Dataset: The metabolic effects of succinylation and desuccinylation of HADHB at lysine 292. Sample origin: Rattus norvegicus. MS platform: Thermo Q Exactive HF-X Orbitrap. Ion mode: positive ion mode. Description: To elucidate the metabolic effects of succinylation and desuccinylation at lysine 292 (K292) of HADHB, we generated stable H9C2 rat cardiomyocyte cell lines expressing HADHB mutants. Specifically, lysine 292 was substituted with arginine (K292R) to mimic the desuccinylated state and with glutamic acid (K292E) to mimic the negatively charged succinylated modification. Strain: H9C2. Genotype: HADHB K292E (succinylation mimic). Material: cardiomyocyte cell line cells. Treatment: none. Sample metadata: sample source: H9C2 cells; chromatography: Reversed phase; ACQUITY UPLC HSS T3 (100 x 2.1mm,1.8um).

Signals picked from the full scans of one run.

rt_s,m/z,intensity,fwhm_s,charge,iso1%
119,405.8577,9.3e5,4,-,-
119,118.0471,7.3e5,14,-,-
119,529.9816,6.2e5,11,-,-
119,156.1019,6.9e5,14,-,-
119,206.1468,5.9e5,20,-,-
119,227.1997,5.9e5,10,-,-
120,196.0969,6.6e6,6,1,13
120,434.2223,5.2e6,4,2,44
120,578.6271,1.3e6,4,-,-
120,612.1817,8.4e5,25,-,-
120,269.2100,8.2e5,13,-,-
120,412.7160,7.5e5,4,-,-
120,150.1276,7.5e5,13,-,-
120,277.9715,6.6e5,6,-,-
120,282.1191,6.4e5,5,-,-
120,179.0706,6.3e5,4,-,-
120,629.9410,5.9e5,13,-,-
121,434.4733,5.2e6,5,-,-
121,222.1701,2.0e6,195,-,-
121,111.5224,1.3e6,36,-,-
121,354.0778,1.3e6,9,-,-
121,275.1814,1.1e6,10,-,-
121,434.9737,9.3e5,4,-,-
121,341.8446,8.1e5,4,-,-
121,372.0139,6.0e5,5,-,-
121,234.1337,5.9e5,8,-,-
122,194.1178,3.9e6,22,-,-
122,461.2121,1.9e6,7,-,-
122,428.7477,1.8e6,4,-,-
122,212.1498,1.6e6,7,-,-
122,230.6426,1.5e6,7,-,-
122,233.0783,1.3e6,5,-,-
122,412.4650,1.3e6,4,-,-
122,258.0744,1.2e6,8,-,-
122,512.2654,1.1e6,6,-,-
122,268.9980,9.9e5,52,-,-
122,129.0661,7.7e5,20,-,-
122,568.9559,6.6e5,14,-,-
122,94.5464,6.3e5,16,-,-
122,508.0050,3.5e6,67,-,-
